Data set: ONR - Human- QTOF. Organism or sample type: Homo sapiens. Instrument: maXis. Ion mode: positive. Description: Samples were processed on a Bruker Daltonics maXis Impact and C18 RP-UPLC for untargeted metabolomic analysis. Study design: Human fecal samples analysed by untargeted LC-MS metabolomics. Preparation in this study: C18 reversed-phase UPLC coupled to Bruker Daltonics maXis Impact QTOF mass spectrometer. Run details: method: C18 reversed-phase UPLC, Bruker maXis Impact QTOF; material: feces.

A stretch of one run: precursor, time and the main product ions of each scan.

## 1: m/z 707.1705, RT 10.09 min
strong (>30%): 707.1714
medium (5-30%): 357.0683
weak (<5%): 705.5170 356.0714 355.0728 359.0269 301.0589 283.0523 299.0572 431.0898 361.0241 287.0105 285.0089 223.0629 705.4717 373.1039 224.0639 284.8127 704.5211 137.0577 704.4615 341.0166 524.5031 371.1047 309.2586 358.0685 241.1600 225.0499

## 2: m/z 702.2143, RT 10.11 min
strong (>30%): 355.0703 359.0298 356.0729 223.0625 299.0645 285.0088 357.0673
medium (5-30%): 371.1009 281.0518 225.0458 429.0866 360.0255 341.0157 149.0449 300.0603 297.0853 73.0473 372.1019 445.1229 226.0427 699.5505 301.0575 431.0859 123.0425 342.0176 447.1115 699.4597 698.5372

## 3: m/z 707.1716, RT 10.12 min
strong (>30%): 707.1713
medium (5-30%): 705.4953 356.0691
weak (<5%): 357.0699 355.0715 223.0631 299.0619 524.5042 703.5051 301.0606 195.0970 419.2378 385.2381 371.1024 373.0984 227.0374 431.0857 339.2821 167.0547 225.0608 309.2531

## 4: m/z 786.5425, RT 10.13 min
strong (>30%): 786.5402
weak (<5%): 184.0717 524.5018 563.3766 303.1654 783.6103 427.2116 679.4550 653.4868 186.1239 329.1415 267.1281 284.8165

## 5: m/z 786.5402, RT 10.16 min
strong (>30%): 786.5403
weak (<5%): 184.0710 284.8155 525.5093 783.5210 186.1210 679.4536 389.2634 303.1787 784.5353 487.3142 524.5111 783.6052 563.3810 718.5010 121.1004 337.1259 621.4240

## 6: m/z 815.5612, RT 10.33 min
strong (>30%): 815.5607
medium (5-30%): 754.4979
weak (<5%): 755.5018 264.8388 813.5704 184.0732 813.5279 237.1087 813.4327 757.5442 164.9231

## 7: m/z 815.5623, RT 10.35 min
strong (>30%): 815.5616
weak (<5%): 754.5005 755.5135 164.9207 813.5319 813.5926 264.8432 756.5114 563.3783 506.3344 184.0714 361.1724 505.3365 147.1180 813.6468 195.0966

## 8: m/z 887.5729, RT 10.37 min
strong (>30%): 887.5746
medium (5-30%): 659.3737
weak (<5%): 646.3513 645.3470 725.5139 107.0872

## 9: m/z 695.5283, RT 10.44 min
strong (>30%): 695.5226 321.2401
medium (5-30%): 414.3020 264.2704 552.5351 339.2663 162.9078 142.9389 164.9204 322.2489 264.8440 201.1632
weak (<5%): 135.1170 215.1813 553.5309 323.2537 121.1014 692.5438 520.5100 692.4852 357.2844 415.3020 693.4633 95.0855 243.2103 158.0841 693.5263 190.9040

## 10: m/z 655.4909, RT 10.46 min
strong (>30%): 655.4915
medium (5-30%): 162.9058 164.9214 119.0859 375.2526 257.2257 357.2786
weak (<5%): 319.2245 266.8394 142.9359 237.1131 652.4795 123.0415 653.3094 177.1281 653.5398 267.8411 203.1782

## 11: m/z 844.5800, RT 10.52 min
strong (>30%): 844.5823
medium (5-30%): 142.9382 264.8478
weak (<5%): 511.2816 164.9191 841.5820 505.3285 673.4858 326.8179

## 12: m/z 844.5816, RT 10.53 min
strong (>30%): 844.5814
medium (5-30%): 142.9388
weak (<5%): 264.8458 511.2798 117.0942 164.9177 673.4897 160.9476 738.4881 249.1098

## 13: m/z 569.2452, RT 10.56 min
strong (>30%): 164.9204
medium (5-30%): 142.9393 166.9162 123.0413
weak (<5%): 311.3175 566.6235 282.2779 310.3116 567.2391 207.0954 315.1573 151.1128 173.0767 339.1418 566.3350 299.3058 341.1644

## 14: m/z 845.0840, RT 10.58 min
strong (>30%): 845.0828
medium (5-30%): 142.9383
weak (<5%): 264.8429 164.9199 144.9323 157.1010 673.4768 843.5643 563.3770 447.2936 87.0432 331.2124 621.4368 757.5174 117.0888 505.3278 784.1830 675.5122 511.2955 842.5166 389.2590 230.0888

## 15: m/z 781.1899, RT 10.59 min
strong (>30%): 781.1910
medium (5-30%): 355.0734 356.0767 357.0706 299.0611 164.9205 359.0266 779.5145
weak (<5%): 223.0613 358.0679 281.0501 372.1020 371.1037 287.0083 360.0301 268.8253 361.0210 341.0150 373.0976 430.0947 342.0156 283.0478 301.0552 149.0411 343.1723 225.0565 341.1611 107.9699

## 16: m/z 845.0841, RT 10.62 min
strong (>30%): 845.0830
medium (5-30%): 142.9390
weak (<5%): 264.8484 677.5169 843.5703 678.5132 511.2929 233.1759 505.3405 621.4163 563.3690 447.2879 164.9204 117.0903

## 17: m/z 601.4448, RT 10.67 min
strong (>30%): 411.3618 317.1718 412.3665
medium (5-30%): 601.4476 318.1750
weak (<5%): 413.3667 599.4303 599.4642 319.1860 123.0434

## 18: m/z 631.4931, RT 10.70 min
strong (>30%): 631.4917
medium (5-30%): 629.4727 317.1815 123.0420 295.2251 629.3014 295.1504 164.9198 329.1516 628.5204
weak (<5%): 181.0850 343.1720 319.1479 179.0720 345.2100 217.1053

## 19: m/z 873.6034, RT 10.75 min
strong (>30%): 873.6048
weak (<5%): 708.5135 871.6320 709.5285 123.0449 175.1344

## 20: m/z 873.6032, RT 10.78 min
strong (>30%): 873.6031
weak (<5%): 708.5231 175.1318 679.4667 621.4149 223.0957 251.1203 843.9250 709.5195 871.6265 505.3443

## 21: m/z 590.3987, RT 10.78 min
strong (>30%): 590.3992
medium (5-30%): 142.9390 587.5452 588.5583 587.4273
weak (<5%): 310.3145 588.4214 123.0392 308.1980 505.3464 223.0989 365.1404 513.3022 511.2821 572.4677 243.2171 173.1310 327.3308

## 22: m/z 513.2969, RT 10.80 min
strong (>30%): 142.9382
medium (5-30%): 264.2704 236.2365 123.0428
weak (<5%): 252.2704 123.1177 187.0366 209.0788 160.9501 237.2399 111.1173 179.0663 177.0915 153.0906

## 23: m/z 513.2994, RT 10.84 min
strong (>30%): 142.9385
medium (5-30%): 236.2370 123.0392 264.2663 252.2701 181.0847 513.2962
weak (<5%): 223.0916 251.1270 511.4037

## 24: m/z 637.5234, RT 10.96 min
strong (>30%): 357.2805 355.2645 339.2908
medium (5-30%): 358.2827 337.2761 147.1152 601.5209 263.2404 261.1843 181.1234 602.5273 411.3685 105.0697 634.4587 225.1643 247.1665 338.2767 123.0410 223.0942 471.3467 243.2064 163.1466 179.0681 215.1786 356.2713 635.4884 199.1473 91.0539

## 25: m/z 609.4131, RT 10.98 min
strong (>30%): 609.4119
medium (5-30%): 142.9378 607.4174 164.9210 607.4487
weak (<5%): 193.0811 606.4358 563.5506 237.1152 123.0438 280.2653 309.1365 181.0869 310.3092 197.0832 283.2607 179.0661 309.3274 311.3115 195.0996 251.1235 137.0570

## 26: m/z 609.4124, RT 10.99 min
strong (>30%): 609.4125
medium (5-30%): 123.0429 607.4261
weak (<5%): 251.1272 162.9082 181.0829 606.4300 447.2875 606.4807 295.1520 164.9209 607.5284 237.1078 137.0571 282.2793 251.0893 297.2993 607.3406 195.9194 267.1227 283.2633 308.2994 235.1324 563.5535 165.0907 280.2638 323.1410 147.1158

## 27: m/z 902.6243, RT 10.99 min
strong (>30%): 902.6243
weak (<5%): 175.1320 899.6292 737.4932 176.1343 217.0992

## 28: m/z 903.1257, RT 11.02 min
strong (>30%): 903.1270
weak (<5%): 505.3350 901.6144 900.6473 899.6428 737.5023 736.5417 795.5335 175.1336 901.5592 564.3852 621.4175 123.0415 679.4662 733.5681 447.3107 699.4929 117.0897

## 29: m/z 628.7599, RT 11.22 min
strong (>30%): 628.7587 317.1728
medium (5-30%): 318.1769
weak (<5%): 315.1592 625.4820 345.2026 626.4881 237.1091 181.0834 625.3155 626.3881 625.3843 123.0438 457.1910 124.0454 380.2465 211.0923 299.0624 223.0697 233.1149 347.1805 320.2296 389.2503 223.0994 347.2519 355.0749 409.2667 195.0994

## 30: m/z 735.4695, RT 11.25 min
strong (>30%): 699.4954 700.4963
medium (5-30%): 677.5140 678.5219 80.9486 735.4636 417.2363 419.2531 733.5645 733.7330
weak (<5%): 343.2174 701.5037 679.5195 733.5193 732.5385 694.4713 699.3362 211.0981 732.6611 137.0560 181.0803 307.1508 473.2960

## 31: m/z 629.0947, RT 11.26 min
strong (>30%): 629.0944
medium (5-30%): 317.1727
weak (<5%): 318.1759 627.5230 347.2187 627.3121 123.0414 195.0981 117.0913 209.0773 319.2230 319.1864 627.4240 626.3959 389.2472 211.0952 137.0628 197.0780 345.2114 383.1765 447.2896 563.3746 269.1076 322.2016 408.2102 249.0726 331.2121

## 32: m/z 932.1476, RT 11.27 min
strong (>30%): 932.1462
weak (<5%): 157.1204 799.4374 621.4225 677.5067 738.5018 699.4955

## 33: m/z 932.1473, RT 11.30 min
strong (>30%): 932.1468
weak (<5%): 564.3792

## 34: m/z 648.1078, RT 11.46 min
strong (>30%): 648.1074
weak (<5%): 645.5221 237.1132 361.2320 164.9175 646.5025 217.1122 123.0410 197.0763 193.0780 646.4197 181.0835 389.2438 645.2955

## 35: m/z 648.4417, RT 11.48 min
strong (>30%): 648.4417
weak (<5%): 645.5098 123.0414 646.5182 181.0805 137.0589 237.1113 361.2397 467.3106 389.2469 175.1277 197.0804 621.4097 421.2248 307.1873 564.3744 409.2663 251.1229 318.1756

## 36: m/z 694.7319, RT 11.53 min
strong (>30%): 694.7309
medium (5-30%): 691.7904
weak (<5%): 692.4667 691.5089 691.4525 237.1066 648.1041 401.2242 197.0818 323.1509 192.0737 216.9250 181.0835 123.0418

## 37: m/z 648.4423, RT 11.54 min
strong (>30%): 648.4412
weak (<5%): 645.4696 645.5185 645.6783 646.5557 646.4514 621.4167 123.0426 467.3141 211.0941 467.8125

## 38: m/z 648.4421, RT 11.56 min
strong (>30%): 648.4417
weak (<5%): 645.5147 621.4173 389.2497 409.2620 563.3732 645.5616 438.2838 525.3538 123.0420 645.3508

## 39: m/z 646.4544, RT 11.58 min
strong (>30%): 223.0936 644.5573 505.3348 447.2972 643.5507 496.3208 409.2653 643.4854 253.1021 467.3265 211.0927 158.9616 644.4830 329.1528 371.2488 389.2545 175.1329 197.0770

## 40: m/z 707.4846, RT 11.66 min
strong (>30%): 639.4974 640.5032
medium (5-30%): 641.5088
weak (<5%): 123.0412 705.5325 648.4348 704.2161 223.0941 265.1010 704.5053 401.2335 337.2800 121.0646

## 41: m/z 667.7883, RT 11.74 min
strong (>30%): 667.7882
weak (<5%): 123.0424 311.2972 665.5334 389.2490 293.1711 197.0770 255.1284 351.1784 209.0766 409.2606 193.0813 665.3403 385.2241

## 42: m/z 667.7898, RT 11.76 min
strong (>30%): 667.7889
weak (<5%): 311.2969 353.2638 123.0409 563.3763 665.4408 665.5521 221.1160 621.4166 209.0758 383.2176 380.2502 181.0811 321.1239 193.0847 293.1509 329.1583 351.1787 377.2018 267.1198

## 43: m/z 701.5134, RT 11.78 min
strong (>30%): 701.5114
medium (5-30%): 419.2561 420.2538
weak (<5%): 417.2448 209.0790 699.3952 255.1196 327.2271 698.6419 699.3545 699.5282 698.5944 123.0415 699.9661 401.2373 235.1319 699.4536

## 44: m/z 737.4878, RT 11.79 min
strong (>30%): 701.5101 702.5123
medium (5-30%): 679.5275 676.4979 653.5164 680.5336 703.5189 737.4896 675.4853 80.9472 419.2559 107.9658 734.4503 734.5001 735.4642 694.7446 677.4979 90.9794 654.5157
weak (<5%): 417.2189 353.1955 181.0828 681.5473

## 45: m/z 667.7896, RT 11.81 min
strong (>30%): 667.7889
weak (<5%): 311.2961 665.5396 665.4454 563.3746 293.1735 447.2924 438.2864 238.1145 607.4740

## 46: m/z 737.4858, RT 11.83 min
strong (>30%): 701.5120 702.5129
medium (5-30%): 679.5270 419.2548 703.5085 675.4923 680.5287 676.5095 737.4968 653.5109 667.7897 80.9482 82.9459 139.0745 735.4765 735.5552 123.0426
weak (<5%): 734.4426 677.5015 420.2737 668.4710 365.1749 421.2381

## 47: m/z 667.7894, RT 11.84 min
strong (>30%): 667.7888
weak (<5%): 311.2968 351.2238 665.4361 409.2642 607.4700 447.2904 209.0764

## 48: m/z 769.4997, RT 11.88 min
strong (>30%): 701.5085 702.5094
medium (5-30%): 419.2549 237.1120 769.5070 703.5159 735.4517 680.5182 727.5176 733.4548 661.5103 277.1057

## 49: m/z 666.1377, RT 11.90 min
strong (>30%): 495.2688 551.3294 607.3932 496.2718 439.2049
medium (5-30%): 552.3345 663.4535 608.3964 440.2076 664.4567 497.2692 383.1502 553.3307 505.3419
weak (<5%): 363.1781 609.4021 438.2907 311.3006 371.2447 554.3751 251.1261 327.0796 279.1214

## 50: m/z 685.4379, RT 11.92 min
strong (>30%): 685.4371

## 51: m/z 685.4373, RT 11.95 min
strong (>30%): 685.4372
